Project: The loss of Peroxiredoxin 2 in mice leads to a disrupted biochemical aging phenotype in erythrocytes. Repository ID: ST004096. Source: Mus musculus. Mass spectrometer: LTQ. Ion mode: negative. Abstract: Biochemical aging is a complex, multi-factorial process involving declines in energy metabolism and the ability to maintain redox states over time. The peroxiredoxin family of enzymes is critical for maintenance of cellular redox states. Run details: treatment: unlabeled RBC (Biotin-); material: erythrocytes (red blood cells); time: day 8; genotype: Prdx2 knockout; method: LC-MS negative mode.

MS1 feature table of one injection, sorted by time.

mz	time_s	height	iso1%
431.7	376	2.1e3	-
538.5	376	1.9e3	-
628.7	376	1.8e3	-
595.4	376	1.8e3	-
582.6	376	1.6e3	-
869.2	377	5.0e3	-
343.8	377	2.4e3	-
463.2	377	1.7e3	-
362.7	377	1.5e3	-
339.6	377	3.9e3	-
373.5	377	2.4e3	-
321.5	377	1.6e3	-
386.9	378	2.9e3	-
312.5	378	6.2e3	-
847.4	378	2.5e3	-
343.4	378	2.0e3	-
370.6	378	2.0e3	-
614.6	378	1.0e3	-
418.3	379	8.2e3	-
442.8	379	2.6e3	-
502.2	379	2.2e3	-
564.5	379	1.9e3	-
469.0	379	1.8e3	-
434.2	379	1.8e3	-
392.4	379	1.4e3	-
484.7	379	1.4e3	-
575.3	379	1.1e3	-
534.8	379	9.6e2	-
384.7	379	2.8e3	-
398.6	379	2.6e3	-
378.9	379	2.1e3	-
387.6	379	1.8e3	-
546.6	379	1.7e3	-
443.8	379	1.5e3	-
504.1	379	1.5e3	-
540.6	379	1.3e3	-
816.6	379	1.2e3	-
624.6	379	1.1e3	-
359.7	379	1.1e3	-
572.6	379	1.0e3	-
308.4	379	1.0e3	-
440.7	380	5.0e3	-
356.7	380	4.3e3	-
265.0	380	2.7e3	-
376.8	380	2.5e3	-
335.4	380	2.5e3	-
483.0	380	2.1e3	-
475.0	380	2.1e3	-
491.3	380	2.1e3	-
445.7	380	1.7e3	-
373.8	380	1.7e3	-
366.9	380	1.7e3	-
341.7	380	1.6e3	-
753.8	380	1.2e3	-
625.4	380	1.0e3	-
450.9	380	1.0e3	-
674.4	380	1.0e3	-
250.7	380	8.9e3	-
471.5	380	2.5e3	-
419.0	380	1.9e3	-
462.1	380	1.9e3	-
492.7	380	1.5e3	-
434.6	380	1.3e3	-
617.5	380	1.2e3	-
568.4	380	1.2e3	-
658.1	380	1.0e3	-
523.6	380	9.7e2	-
137.1	381	1.4e4	-
182.2	381	1.1e4	-
242.4	381	7.2e3	-
334.6	381	7.2e3	-
230.0	381	6.6e3	-
301.2	381	4.5e3	-
420.5	381	4.5e3	-
275.0	381	4.3e3	-
456.5	381	3.6e3	-
441.7	381	2.5e3	-
323.0	381	2.5e3	-
439.9	381	2.1e3	-
470.7	381	1.5e3	-
369.7	381	1.4e3	-
500.9	381	1.4e3	-
608.2	381	1.4e3	-
259.0	381	9.6e3	29
178.2	381	6.4e3	-
274.2	381	6.3e3	-
364.3	381	5.9e3	-
313.0	381	5.5e3	-
100.2	381	4.2e3	-
321.7	381	2.9e3	-
263.3	381	2.9e3	-
484.5	381	2.6e3	-
536.2	381	2.4e3	-
416.8	381	2.2e3	-
397.3	381	2.1e3	-
342.3	381	1.8e3	-
496.5	381	1.8e3	-
501.7	381	1.8e3	-
701.7	381	1.8e3	-
444.5	381	1.5e3	-
